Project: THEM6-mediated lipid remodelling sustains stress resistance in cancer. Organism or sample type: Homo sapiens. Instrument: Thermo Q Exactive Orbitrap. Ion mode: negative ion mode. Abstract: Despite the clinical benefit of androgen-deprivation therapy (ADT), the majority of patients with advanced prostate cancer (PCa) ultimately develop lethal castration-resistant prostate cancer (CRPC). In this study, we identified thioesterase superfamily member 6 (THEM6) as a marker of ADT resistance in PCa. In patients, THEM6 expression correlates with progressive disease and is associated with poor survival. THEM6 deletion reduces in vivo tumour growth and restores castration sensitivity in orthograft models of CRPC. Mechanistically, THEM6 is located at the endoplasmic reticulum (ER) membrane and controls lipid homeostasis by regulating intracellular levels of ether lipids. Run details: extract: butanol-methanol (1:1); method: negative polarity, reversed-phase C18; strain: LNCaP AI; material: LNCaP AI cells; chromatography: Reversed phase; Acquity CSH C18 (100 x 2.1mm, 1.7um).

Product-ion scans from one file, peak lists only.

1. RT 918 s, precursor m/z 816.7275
• 78.959   28
• 96.970   44
• 182.198   21
• 237.785   22
• 268.736   20
• 302.681   23
• 566.739   34
• 584.751   100
• 726.201   23

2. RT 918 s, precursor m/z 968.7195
• 96.969   37
• 123.950   17
• 194.947   57
• 367.229   17
• 460.812   23
• 465.445   16
• 478.833   22
• 576.804   100
• 629.703   17
• 676.651   17

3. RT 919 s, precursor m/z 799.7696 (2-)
• 116.383   8
• 161.828   10
• 168.130   11
• 176.936   66
• 194.947   89
• 207.942   11
• 216.930   14
• 700.736   25
• 718.748   100
• 816.726   77

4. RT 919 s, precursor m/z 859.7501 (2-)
• 176.936   63
• 194.947   100
• 216.929   12
• 306.889   14
• 330.412   13
• 356.563   16
• 438.935   13
• 443.800   14
• 686.702   19
• 740.735   52
• 838.711   78
• 936.682   67
• 1024.193   18
• 1513.286   19

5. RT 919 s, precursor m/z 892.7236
• 78.959   19
• 96.970   72
• 176.936   23
• 194.947   34
• 216.929   18
• 446.398   18
• 464.791   24
• 482.798   26
• 526.743   33
• 544.758   98
• 562.765   23
• 580.772   59
• 598.789   100
• 872.358   18

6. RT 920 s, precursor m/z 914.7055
• 96.970   100
• 166.848   19
• 171.807   23
• 202.026   20
• 216.928   23
• 276.789   20
• 291.123   19
• 302.711   22
• 535.388   25
• 566.739   82
• 584.749   42
• 602.759   38
• 620.770   36
• 664.721   24

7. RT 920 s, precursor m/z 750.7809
• 96.970   37
• 150.016   7
• 176.936   22
• 194.947   56
• 216.929   26
• 284.100   6
• 318.878   22
• 336.889   8
• 420.825   53
• 438.837   49
• 456.848   100
• 506.042   6
• 541.631   7
• 542.492   7

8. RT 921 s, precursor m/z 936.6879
• 96.970   100
• 335.751   45
• 470.304   45
• 624.747   52
• 639.376   49
• 668.687   64
• 679.625   56
• 686.696   89

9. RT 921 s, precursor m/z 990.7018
• 96.970   63
• 149.879   15
• 176.936   19
• 190.891   15
• 194.947   56
• 248.750   17
• 332.264   16
• 436.953   16
• 544.760   27
• 580.774   27
• 586.077   15
• 598.792   100
• 633.515   18
• 696.764   24

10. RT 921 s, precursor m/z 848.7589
• 61.003   11
• 64.001   12
• 84.014   14
• 96.970   25
• 176.937   28
• 194.947   100
• 272.829   19
• 360.890   15
• 420.827   24
• 438.838   20
• 456.845   81
• 540.122   16
• 594.950   16
• 661.754   18

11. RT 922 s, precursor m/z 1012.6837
• 96.970   89
• 176.936   61
• 194.946   55
• 536.006   49
• 541.320   59
• 584.747   82
• 602.757   83
• 606.913   45
• 620.775   100
• 700.750   50
• 718.747   62

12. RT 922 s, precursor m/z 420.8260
• 65.450   25
• 80.965   100
• 118.046   25
• 128.420   27
• 151.030   23
• 238.397   25

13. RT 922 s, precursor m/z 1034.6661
• 78.959   63
• 84.043   47
• 96.969   100
• 262.749   50
• 267.773   52
• 337.911   70
• 464.098   62
• 612.253   65
• 646.193   57
• 668.684   84
• 714.305   67

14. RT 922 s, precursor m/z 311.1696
• 183.013   4
• 311.169   100

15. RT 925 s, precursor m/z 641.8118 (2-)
• 96.970   78
• 176.936   59
• 194.947   100
• 216.929   19
• 314.904   11
• 336.890   11
• 478.828   11
• 544.755   42
• 562.765   31
• 580.776   41
• 598.791   69
• 696.772   41
• 1017.646   11
• 1251.035   10

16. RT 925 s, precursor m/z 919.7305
• 67.926   19
• 96.970   85
• 176.936   35
• 194.947   100
• 308.346   20
• 601.925   18
• 643.532   21
• 666.713   22
• 878.205   20

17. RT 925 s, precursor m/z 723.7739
• 53.907   9
• 75.946   8
• 78.959   15
• 87.907   10
• 96.970   100
• 109.052   10
• 127.033   13
• 176.936   42
• 194.947   56
• 216.926   10
• 381.080   13
• 628.435   13

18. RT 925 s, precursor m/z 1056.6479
• 78.959   67
• 87.901   63
• 120.086   84
• 267.985   71
• 305.241   100
• 575.717   78
• 615.820   73
• 788.635   85

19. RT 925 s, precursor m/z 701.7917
• 72.002   10
• 78.959   18
• 96.970   100
• 176.936   61
• 194.947   60
• 345.246   13
• 448.435   11

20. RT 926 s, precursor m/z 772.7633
• 96.970   50
• 176.936   37
• 194.947   37
• 216.928   14
• 217.851   8
• 318.878   8
• 420.825   10
• 424.798   47
• 428.360   9
• 442.807   95
• 460.820   100
• 478.828   76
• 540.787   11
• 558.795   14

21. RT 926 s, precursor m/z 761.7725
• 58.914   10
• 78.959   12
• 96.970   100
• 176.937   44
• 194.947   91
• 197.792   11
• 222.269   11
• 254.135   10
• 300.109   11
• 318.764   11
• 409.425   15
• 490.776   14

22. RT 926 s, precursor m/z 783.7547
• 78.959   17
• 96.970   100
• 111.017   11
• 133.955   13
• 176.937   32
• 194.947   19
• 198.918   22
• 216.928   27
• 465.716   16
• 563.417   13

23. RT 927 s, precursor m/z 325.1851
• 91.316   1
• 183.013   3
• 325.185   100

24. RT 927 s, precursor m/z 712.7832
• 55.051   7
• 78.959   10
• 88.947   7
• 96.970   100
• 107.124   9
• 176.936   65
• 194.947   67
• 216.929   15
• 308.189   8
• 607.243   11

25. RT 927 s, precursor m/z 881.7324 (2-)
• 176.936   47
• 194.947   100
• 216.928   36
• 232.337   17
• 305.081   17
• 333.746   17
• 400.690   20
• 502.639   21
• 538.810   26
• 587.799   45
• 751.036   25
• 828.631   39
• 980.655   41
• 1005.894   29

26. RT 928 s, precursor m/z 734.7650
• 78.959   12
• 96.970   100
• 149.047   10
• 152.804   9
• 176.937   17
• 194.947   42
• 198.194   11
• 198.918   22
• 216.929   17
• 535.660   12
• 618.534   11

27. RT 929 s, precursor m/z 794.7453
• 78.959   25
• 96.970   94
• 194.947   18
• 198.918   18
• 216.929   24
• 464.787   24
• 526.749   100
• 544.757   77
• 562.768   54
• 567.959   16
• 580.775   27
• 583.337   14
• 598.790   26
• 789.616   15

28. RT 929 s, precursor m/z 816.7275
• 78.959   20
• 96.970   100
• 130.077   22
• 198.919   24
• 248.133   20
• 281.863   21
• 370.435   22
• 564.373   23
• 566.736   37
• 584.750   43
• 664.721   29
• 686.815   25

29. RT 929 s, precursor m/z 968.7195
• 78.959   14
• 96.970   21
• 141.996   21
• 176.937   21
• 194.947   77
• 576.804   100

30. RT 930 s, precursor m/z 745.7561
• 59.967   8
• 78.959   13
• 83.866   9
• 96.970   100
• 176.936   41
• 198.918   15
• 216.929   18
• 309.318   13
• 456.158   11
• 497.902   11

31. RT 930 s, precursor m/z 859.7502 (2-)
• 176.936   25
• 194.946   100
• 211.495   11
• 218.599   11
• 271.642   11
• 272.965   10
• 288.307   10
• 423.104   13
• 686.697   13
• 704.703   18
• 722.715   58
• 740.731   74
• 838.710   78
• 936.695   61

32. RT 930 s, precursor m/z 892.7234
• 96.970   92
• 99.054   16
• 108.860   18
• 176.935   28
• 194.947   26
• 324.959   19
• 442.806   28
• 464.792   34
• 482.800   27
• 526.746   67
• 544.757   98
• 562.771   24
• 580.776   85
• 598.788   100

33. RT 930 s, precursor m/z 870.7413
• 96.970   92
• 176.937   42
• 194.947   93
• 216.929   28
• 436.468   19
• 442.807   69
• 460.818   94
• 478.826   79
• 522.766   23
• 558.802   25
• 576.806   100
• 673.767   18

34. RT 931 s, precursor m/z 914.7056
• 78.959   23
• 96.970   80
• 198.917   22
• 216.929   33
• 235.138   19
• 425.179   21
• 548.719   21
• 566.739   100
• 584.749   33
• 602.763   27
• 620.768   73
• 664.718   27
• 682.738   25
• 700.740   23

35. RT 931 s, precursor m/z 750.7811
• 96.970   37
• 103.013   4
• 162.895   5
• 176.936   27
• 194.948   34
• 198.917   7
• 216.929   20
• 269.703   5
• 318.875   11
• 402.811   7
• 420.827   51
• 438.834   24
• 456.847   100
• 623.194   5

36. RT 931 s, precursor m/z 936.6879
• 81.924   44
• 96.969   86
• 650.670   95
• 668.681   100
• 686.699   67
• 740.732   80

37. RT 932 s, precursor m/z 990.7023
• 78.959   22
• 96.970   28
• 168.060   21
• 235.870   15
• 299.182   18
• 417.654   16
• 459.790   16
• 544.755   63
• 580.784   22
• 598.789   100
• 690.366   16
• 696.772   16
• 918.392   16
• 947.555   17

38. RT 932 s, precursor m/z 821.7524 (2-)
• 176.936   34
• 194.947   100
• 216.929   24
• 296.072   13
• 416.413   17
• 446.936   13
• 674.408   16
• 762.711   19
• 767.293   17
• 788.648   19
• 806.660   31
• 860.691   70
• 958.670   76
• 1141.494   17

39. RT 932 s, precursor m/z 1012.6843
• 74.928   31
• 78.959   31
• 91.084   24
• 96.970   63
• 248.909   30
• 584.747   100
• 719.353   34
• 720.022   30

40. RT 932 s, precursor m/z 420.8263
• 58.046   23
• 80.965   100
• 128.971   19
• 170.194   24
• 224.799   21

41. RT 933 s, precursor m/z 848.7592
• 78.959   19
• 84.000   19
• 84.031   19
• 96.970   41
• 106.950   19
• 110.139   20
• 151.838   23
• 153.957   20
• 164.878   24
• 194.947   99
• 320.685   20
• 373.874   20
• 456.848   100
• 747.427   21

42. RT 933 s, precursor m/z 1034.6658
• 96.970   86
• 110.948   68
• 140.970   65
• 241.876   67
• 506.539   73
• 668.684   100
• 686.692   81
• 692.607   73
• 722.717   88

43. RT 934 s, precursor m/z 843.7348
• 78.959   21
• 96.970   100
• 102.023   18
• 176.937   34
• 194.948   29
• 216.930   21
• 521.349   19
• 614.077   19
• 669.886   19

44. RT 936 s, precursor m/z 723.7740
• 56.086   8
• 72.996   7
• 78.959   19
• 96.970   100
• 165.031   9
• 176.937   54
• 194.947   46
• 216.930   12
• 221.899   11
• 302.161   9
• 484.295   12
• 522.812   12

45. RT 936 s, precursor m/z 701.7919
• 96.970   100
• 103.898   11
• 176.937   25
• 194.947   61
• 216.929   11
• 255.741   10
• 269.831   11
• 271.752   11
• 405.690   11

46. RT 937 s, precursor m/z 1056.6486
• 96.970   100
• 124.963   66
• 176.227   71
• 464.445   80
• 671.142   73
• 690.667   89
• 847.554   87

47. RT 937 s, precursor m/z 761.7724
• 78.959   13
• 96.970   100
• 176.936   66
• 194.947   87
• 195.120   10
• 318.883   14
• 339.397   12
• 372.961   13
• 430.755   12
• 551.725   13
• 648.320   13

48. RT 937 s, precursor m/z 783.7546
• 86.902   14
• 92.864   16
• 96.970   100
• 176.937   17
• 194.946   64
• 214.254   13
• 216.929   21
• 225.139   13
• 232.852   13
• 547.290   15

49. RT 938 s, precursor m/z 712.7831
• 52.071   8
• 78.959   19
• 86.922   9
• 89.870   9
• 96.970   100
• 176.936   54
• 185.950   9
• 194.947   65
• 296.227   9
• 313.873   11
• 404.770   10
• 427.792   10
• 580.090   11

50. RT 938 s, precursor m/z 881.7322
• 63.993   19
• 96.970   100
• 125.009   20
• 176.936   45
• 194.947   95
• 222.174   20
• 430.467   21
• 533.107   24
• 540.591   21
• 600.725   25
• 604.648   21
• 630.673   23
• 743.959   23
• 755.026   22

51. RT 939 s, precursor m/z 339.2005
• 96.970   3
• 137.079   3
• 184.209   3
• 203.203   3
• 284.863   4
• 302.870   5
• 339.201   100

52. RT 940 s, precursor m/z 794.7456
• 78.959   18
• 96.970   97
• 194.946   23
• 216.928   22
• 269.766   15
• 442.808   19
• 464.789   26
• 482.799   19
• 526.748   100
• 526.814   15
• 544.758   74
• 562.765   54
• 580.778   56
• 598.784   47

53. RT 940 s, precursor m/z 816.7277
• 78.959   41
• 96.970   90
• 189.891   23
• 216.929   27
• 252.162   27
• 288.259   25
• 329.035   22
• 346.142   23
• 446.294   22
• 566.738   100
• 584.750   49
• 620.772   30

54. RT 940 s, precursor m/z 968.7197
• 96.970   84
• 111.956   17
• 176.936   22
• 194.947   98
• 205.992   16
• 320.715   18
• 380.799   17
• 460.819   34
• 478.828   24
• 557.117   24
• 576.808   100
• 769.243   19
• 848.869   20
• 874.433   19

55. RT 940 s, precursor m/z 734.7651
• 56.935   12
• 60.058   12
• 78.959   16
• 84.944   11
• 91.883   12
• 96.970   100
• 100.045   16
• 176.937   65
• 194.947   30
• 216.928   16
• 528.794   17
• 619.201   16

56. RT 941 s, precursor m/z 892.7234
• 78.959   26
• 96.970   89
• 176.937   28
• 194.947   30
• 413.898   19
• 526.746   32
• 544.755   96
• 562.769   36
• 580.785   25
• 598.786   100

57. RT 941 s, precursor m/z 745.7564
• 59.027   13
• 96.970   100
• 176.937   17
• 194.948   20
• 198.918   21
• 216.929   18
• 715.685   15

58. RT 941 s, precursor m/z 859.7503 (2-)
• 174.205   12
• 176.936   63
• 194.947   100
• 200.836   12
• 275.627   11
• 356.323   13
• 516.831   16
• 603.550   20
• 682.215   16
• 731.141   18
• 740.731   68
• 802.690   19
• 838.709   88
• 936.681   33

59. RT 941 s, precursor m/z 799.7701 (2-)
• 155.868   10
• 176.936   59
• 187.411   11
• 194.947   100
• 199.034   12
• 262.681   11
• 324.971   12
• 328.063   15
• 700.736   16
• 718.747   68
• 816.721   95
• 824.390   15
• 1099.647   17

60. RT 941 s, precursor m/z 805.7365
• 78.959   22
• 96.970   100
• 123.940   14
• 140.187   15
• 176.937   16
• 198.917   20
• 247.754   16
• 517.841   17
• 517.921   16

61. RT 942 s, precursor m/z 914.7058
• 78.959   26
• 91.860   16
• 96.970   100
• 107.128   16
• 109.088   17
• 189.045   18
• 198.919   27
• 248.891   17
• 266.812   17
• 313.824   17
• 566.738   83
• 584.747   34
• 602.762   74
• 620.770   25

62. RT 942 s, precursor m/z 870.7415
• 79.054   21
• 96.970   84
• 176.936   43
• 194.946   100
• 203.075   22
• 349.209   20
• 410.846   20
• 442.808   25
• 460.815   91
• 478.828   46
• 576.803   41

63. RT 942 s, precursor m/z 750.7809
• 78.959   8
• 96.970   41
• 176.937   25
• 194.946   40
• 202.211   5
• 216.930   29
• 313.765   5
• 318.876   21
• 324.059   6
• 358.869   7
• 402.815   12
• 420.828   50
• 438.836   39
• 456.848   100

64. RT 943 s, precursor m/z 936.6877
• 78.959   43
• 96.970   86
• 198.918   48
• 448.670   47
• 546.779   50
• 668.692   100
• 686.698   95

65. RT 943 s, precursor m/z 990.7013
• 96.970   73
• 176.937   20
• 230.085   17
• 544.758   33
• 580.778   22
• 598.789   100
• 696.772   17

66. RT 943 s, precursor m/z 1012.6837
• 96.970   46
• 194.947   42
• 244.852   32
• 521.477   33
• 566.741   33
• 584.743   50
• 620.767   35
• 700.757   31
• 718.746   100
• 882.810   33
• 898.696   33

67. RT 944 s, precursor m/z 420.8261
• 80.965   100
• 90.891   49
• 277.827   49
• 343.337   55
• 351.207   55

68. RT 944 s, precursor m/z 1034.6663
• 96.970   79
• 170.892   57
• 194.946   70
• 235.026   64
• 421.722   70
• 668.688   100
• 722.726   86
• 740.721   99

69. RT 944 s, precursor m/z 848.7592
• 66.935   17
• 80.879   18
• 96.970   24
• 125.093   19
• 176.936   46
• 194.947   94
• 347.396   19
• 420.826   32
• 456.847   100

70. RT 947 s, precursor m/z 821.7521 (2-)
• 149.826   9
• 176.936   66
• 194.947   85
• 199.626   10
• 535.271   13
• 611.907   14
• 726.686   14
• 744.700   15
• 762.716   28
• 788.655   21
• 806.653   27
• 842.681   29
• 860.690   78
• 958.675   100

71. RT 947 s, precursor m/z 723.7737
• 57.929   6
• 78.959   10
• 79.945   7
• 96.970   100
• 176.937   42
• 194.947   48
• 198.917   14
• 274.308   7

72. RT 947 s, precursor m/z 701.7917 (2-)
• 96.970   80
• 176.936   62
• 194.947   100
• 216.928   10
• 217.877   10
• 264.842   9
• 265.194   9
• 584.750   14
• 602.758   14
• 620.774   31
• 648.737   10
• 664.722   10
• 718.748   56
• 816.730   20

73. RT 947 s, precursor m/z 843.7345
• 61.903   20
• 96.970   100
• 198.920   35
• 216.926   34
• 242.059   25
• 389.328   24

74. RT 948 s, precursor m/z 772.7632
• 96.970   70
• 176.936   49
• 194.947   35
• 216.928   12
• 318.875   12
• 420.830   11
• 424.800   51
• 442.807   100
• 460.818   88
• 463.225   8
• 478.828   68
• 522.774   18
• 558.799   15
• 576.805   18

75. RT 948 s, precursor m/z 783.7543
• 78.959   15
• 96.970   100
• 118.885   12
• 176.794   15
• 176.936   60
• 194.947   29
• 198.074   17
• 198.918   32
• 216.927   18
• 348.809   16
• 349.681   14
• 713.405   17

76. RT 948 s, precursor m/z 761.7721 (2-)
• 116.482   11
• 143.968   10
• 155.458   11
• 176.936   43
• 194.947   100
• 198.916   10
• 469.384   11
• 550.149   12
• 639.578   11
• 678.897   13
• 686.702   23
• 704.708   16
• 740.728   41
• 838.708   65

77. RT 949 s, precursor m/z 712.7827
• 78.959   16
• 81.000   9
• 96.970   100
• 99.905   10
• 176.936   62
• 194.947   63
• 216.928   23

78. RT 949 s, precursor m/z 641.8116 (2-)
• 96.970   97
• 176.936   62
• 194.947   100
• 216.929   21
• 278.143   12
• 354.689   11
• 460.821   15
• 544.756   15
• 562.764   16
• 580.782   44
• 598.788   81
• 634.704   13
• 696.768   65
• 1135.121   14

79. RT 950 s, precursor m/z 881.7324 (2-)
• 134.801   17
• 139.343   16
• 157.329   17
• 163.383   18
• 168.462   16
• 176.936   48
• 191.455   19
• 194.946   100
• 216.929   87
• 460.311   27
• 558.702   27
• 587.796   37
• 980.656   80
• 1078.632   46

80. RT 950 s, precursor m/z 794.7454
• 91.002   19
• 96.970   78
• 176.936   21
• 181.819   16
• 194.947   20
• 198.918   23
• 216.928   26
• 464.789   30
• 526.742   100
• 544.754   89
• 562.767   59
• 580.779   56
• 598.791   32
• 670.214   16

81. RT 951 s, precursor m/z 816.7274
• 78.959   28
• 96.970   100
• 151.115   19
• 216.928   20
• 548.729   22
• 584.749   28

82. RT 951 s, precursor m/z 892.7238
• 96.970   29
• 176.937   15
• 194.947   48
• 198.919   15
• 216.929   29
• 237.029   16
• 464.793   21
• 482.805   17
• 526.745   23
• 544.753   100
• 562.766   28
• 580.777   72
• 598.789   82
• 830.963   16

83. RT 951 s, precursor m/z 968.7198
• 96.970   93
• 172.107   20
• 194.947   49
• 371.078   27
• 438.154   27
• 460.820   38
• 576.807   100
• 633.203   34
• 678.242   23
• 707.221   23
• 868.507   24

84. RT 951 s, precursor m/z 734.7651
• 78.959   16
• 96.970   100
• 114.009   9
• 176.937   43
• 194.947   47
• 198.918   21
• 257.011   11
• 300.867   14
• 550.425   9

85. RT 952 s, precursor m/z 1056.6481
• 96.970   89
• 213.011   100
• 255.951   77
• 438.159   81
• 491.280   77

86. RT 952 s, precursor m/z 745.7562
• 78.959   27
• 87.941   13
• 96.970   100
• 176.936   18
• 198.918   30
• 216.930   61
• 541.801   18
• 566.445   18

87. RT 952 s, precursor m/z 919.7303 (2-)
• 165.163   16
• 176.937   33
• 184.994   15
• 189.594   12
• 194.947   100
• 216.929   16
• 265.763   16
• 281.659   14
• 305.473   16
• 513.281   17
• 576.806   83
• 860.693   42
• 958.671   87
• 1056.651   23

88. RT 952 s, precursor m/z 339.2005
• 78.959   3
• 87.008   2
• 96.970   3
• 127.952   2
• 179.183   3
• 198.918   3
• 218.933   4
• 330.752   2
• 339.200   100

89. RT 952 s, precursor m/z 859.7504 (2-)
• 176.936   20
• 194.947   100
• 200.890   10
• 295.333   10
• 402.247   11
• 425.151   12
• 467.326   12
• 700.999   13
• 704.711   15
• 740.728   52
• 838.703   98
• 881.841   15
• 921.229   17
• 936.693   76

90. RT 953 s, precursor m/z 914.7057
• 78.889   19
• 78.959   21
• 96.970   100
• 176.936   27
• 198.918   36
• 216.928   28
• 335.798   21
• 566.735   47
• 584.748   34
• 620.767   86
• 664.720   42

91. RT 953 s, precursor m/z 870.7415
• 61.898   17
• 96.970   80
• 148.859   23
• 176.937   41
• 194.947   100
• 215.244   24
• 398.341   32
• 442.808   99
• 460.817   50
• 478.828   88
• 576.810   82
• 689.034   29
